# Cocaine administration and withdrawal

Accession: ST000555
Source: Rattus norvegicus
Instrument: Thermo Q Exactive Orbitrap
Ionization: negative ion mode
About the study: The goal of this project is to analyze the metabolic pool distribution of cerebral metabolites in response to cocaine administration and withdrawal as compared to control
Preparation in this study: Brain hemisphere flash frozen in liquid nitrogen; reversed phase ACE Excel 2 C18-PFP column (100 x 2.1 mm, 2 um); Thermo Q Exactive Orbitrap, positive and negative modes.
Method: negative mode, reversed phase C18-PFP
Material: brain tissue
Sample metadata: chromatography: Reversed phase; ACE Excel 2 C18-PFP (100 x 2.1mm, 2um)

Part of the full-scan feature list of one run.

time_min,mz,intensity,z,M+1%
0.53,380.1,1.1e4,1,37
0.53,356.0,8.0e3,-,-
0.53,291.1,6.5e3,1,22
0.53,339.1,6.3e3,-,-
0.54,298.0,2.2e4,1,19
0.54,340.0,1.5e4,-,-
0.55,205.1,2.3e4,1,12
0.55,304.1,2.2e4,-,-
0.55,127.0,1.1e4,-,-
0.55,241.1,1.1e4,-,-
0.55,185.0,1.1e4,-,-
0.55,191.0,7.0e3,-,-
0.55,430.1,5.8e3,-,-
0.56,215.0,1.7e4,-,-
0.56,579.1,1.4e4,1,36
0.56,167.0,8.3e3,1,18
0.57,313.0,7.4e3,-,-
0.57,236.1,7.9e3,-,-
0.58,282.1,2.8e4,-,-
0.58,289.1,2.7e4,-,-
0.58,153.0,2.3e4,-,-
0.58,115.1,1.8e4,-,-
0.58,461.0,1.1e4,-,-
0.58,586.6,7.6e3,-,-
0.58,456.8,5.8e3,-,-
0.58,139.1,5.7e3,-,-
0.58,340.8,5.6e3,-,-
0.58,163.1,5.5e3,-,-
0.59,99.0,3.5e4,-,-
0.59,528.7,3.1e4,1,15
0.59,562.5,2.6e4,-,-
0.59,133.1,2.4e4,-,-
0.59,161.1,2.4e4,-,-
0.59,560.1,2.4e4,-,-
0.59,552.5,2.3e4,-,-
0.59,372.1,2.1e4,-,-
0.59,103.1,2.0e4,-,-
0.59,232.0,2.0e4,-,-
0.59,317.1,1.5e4,-,-
0.59,130.1,1.4e4,-,-
0.59,601.0,1.2e4,-,-
0.59,327.0,1.0e4,-,-
0.59,424.7,9.2e3,-,-
0.59,469.6,8.9e3,-,-
0.59,85.0,8.6e3,-,-
0.59,272.0,7.1e3,-,-
0.59,650.6,5.6e3,-,-
0.59,87.0,3.5e4,-,-
0.59,188.1,3.3e4,-,-
0.59,703.7,2.3e4,-,-
0.59,593.8,2.3e4,-,-
0.59,387.0,2.2e4,1,30
0.59,507.9,1.7e4,-,-
0.59,125.0,1.6e4,-,-
0.59,593.0,1.5e4,-,-
0.59,693.7,1.3e4,-,-
0.59,231.0,1.0e4,-,-
0.59,273.0,1.0e4,-,-
0.59,680.0,9.5e3,-,-
0.59,691.7,9.1e3,-,-
0.59,224.1,5.3e3,-,-
0.60,898.8,3.2e4,-,-
0.60,715.6,3.1e4,1,29
0.60,855.8,2.4e4,-,-
0.60,812.7,2.4e4,-,-
0.60,549.8,2.0e4,-,-
0.60,199.1,1.8e4,-,-
0.60,996.8,1.8e4,-,-
0.60,312.1,1.7e4,-,-
0.60,580.9,1.4e4,-,-
0.60,690.8,1.2e4,-,-
0.60,633.9,1.1e4,-,-
0.60,242.3,1.1e4,-,-
0.60,669.8,1.1e4,-,-
0.60,777.7,9.4e3,-,-
0.60,203.1,8.6e3,-,-
0.60,250.3,7.6e3,-,-
0.60,734.1,6.3e3,-,-
0.60,209.1,5.6e3,-,-
0.61,659.8,3.5e4,-,-
0.61,241.1,3.4e4,-,-
0.61,111.1,2.9e4,-,-
0.61,463.1,2.9e4,-,-
0.61,983.9,2.7e4,1,47
0.61,757.8,2.7e4,-,-
0.61,758.8,2.5e4,-,-
0.61,928.0,1.9e4,-,-
0.61,613.9,1.7e4,-,-
0.61,228.1,1.6e4,-,-
0.61,852.8,1.5e4,-,-
0.61,495.0,1.5e4,-,-
0.61,779.8,1.4e4,-,-
0.61,575.7,1.4e4,-,-
0.61,432.0,1.4e4,-,-
0.61,895.9,1.2e4,-,-
0.61,917.1,1.1e4,-,-
0.61,591.3,1.1e4,-,-
0.61,821.8,1.1e4,-,-
0.61,920.8,9.0e3,-,-
0.61,879.8,8.6e3,-,-
0.61,765.6,8.2e3,-,-
0.61,972.9,8.0e3,-,-
0.61,808.0,6.1e3,-,-
0.61,567.8,3.7e4,-,-
0.61,603.8,3.4e4,-,-
0.61,937.9,3.3e4,1,78
0.61,839.8,3.3e4,-,-
0.61,941.9,2.9e4,-,-
0.61,702.0,2.8e4,-,-
0.61,660.8,2.6e4,-,-
0.61,849.9,2.6e4,1,32
0.61,933.9,2.6e4,1,39
0.61,127.1,2.5e4,-,-
0.61,160.1,2.5e4,-,-
0.61,797.9,2.4e4,-,-
0.61,948.0,2.3e4,-,-
0.61,653.9,2.2e4,-,-
0.61,337.1,2.2e4,-,-
0.61,613.0,2.0e4,-,-
0.61,469.1,1.9e4,-,-
0.61,930.9,1.5e4,-,-
0.61,888.8,1.5e4,-,-
0.61,518.2,1.4e4,-,-
0.61,455.8,1.2e4,-,-
0.61,951.8,9.7e3,-,-
0.61,637.9,8.8e3,-,-
0.61,846.8,8.5e3,-,-
0.61,632.0,7.5e3,-,-
0.61,816.9,7.2e3,-,-
0.61,819.2,6.2e3,-,-
0.62,971.1,3.7e4,-,-
0.62,666.8,3.3e4,-,-
0.62,484.0,3.2e4,-,-
0.62,193.1,3.1e4,-,-
0.62,477.9,2.9e4,-,-
0.62,689.0,2.7e4,-,-
0.62,695.0,2.0e4,-,-
0.62,295.0,1.3e4,-,-
0.62,190.1,1.2e4,-,-
0.62,302.1,3.2e4,-,-
0.62,257.2,2.6e4,-,-
0.62,339.0,2.4e4,-,-
0.62,309.1,2.3e4,-,-
0.63,327.9,3.1e4,-,-
0.63,303.2,2.4e4,-,-
0.63,632.9,1.6e4,-,-
0.64,224.0,3.7e4,-,-
0.64,319.9,3.3e4,-,-
0.64,272.0,2.9e4,-,-
0.64,377.1,2.8e4,-,-
0.64,383.1,2.7e4,-,-
0.64,350.1,2.6e4,-,-
0.64,182.1,2.5e4,-,-
0.64,271.1,2.3e4,-,-
0.64,450.0,2.3e4,-,-
0.64,726.2,2.3e4,1,69
0.64,447.9,2.2e4,-,-
0.64,230.0,2.2e4,-,-
0.64,741.0,2.2e4,-,-
0.64,456.1,2.0e4,-,-
0.64,221.1,1.9e4,-,-
0.64,774.9,1.7e4,-,-
0.64,807.8,1.6e4,-,-
0.64,500.8,1.5e4,-,-
0.64,522.0,1.5e4,-,-
0.64,663.0,1.5e4,-,-
0.64,729.9,1.3e4,-,-
0.65,292.1,3.4e4,-,-
0.65,704.8,3.4e4,-,-
0.65,980.8,3.3e4,-,-
0.65,457.9,3.2e4,-,-
0.65,685.0,3.2e4,1,51
0.65,450.9,3.1e4,-,-
0.65,429.0,3.1e4,-,-
0.65,733.8,3.1e4,-,-
0.65,841.8,3.1e4,-,-
0.65,541.0,2.9e4,-,-
0.65,456.9,2.9e4,-,-
0.65,780.7,2.8e4,-,-
0.65,466.9,2.8e4,-,-
0.65,996.1,2.7e4,-,-
0.65,719.2,2.7e4,-,-
0.65,940.9,2.7e4,-,-
0.65,683.0,2.7e4,-,-
0.65,820.9,2.7e4,-,-
0.65,753.9,2.6e4,-,-
0.65,549.9,2.6e4,-,-
0.65,887.8,2.6e4,-,-
0.65,667.9,2.5e4,-,-
0.65,485.9,2.5e4,-,-
0.65,273.1,2.4e4,-,-
0.65,845.0,2.4e4,-,-
0.65,697.6,2.4e4,-,-
0.65,816.0,2.4e4,-,-
0.65,665.9,2.4e4,-,-
0.65,900.0,2.3e4,-,-
0.65,663.9,2.3e4,1,68
0.65,756.0,2.3e4,-,-
0.65,429.9,2.3e4,-,-
0.65,419.8,2.3e4,-,-
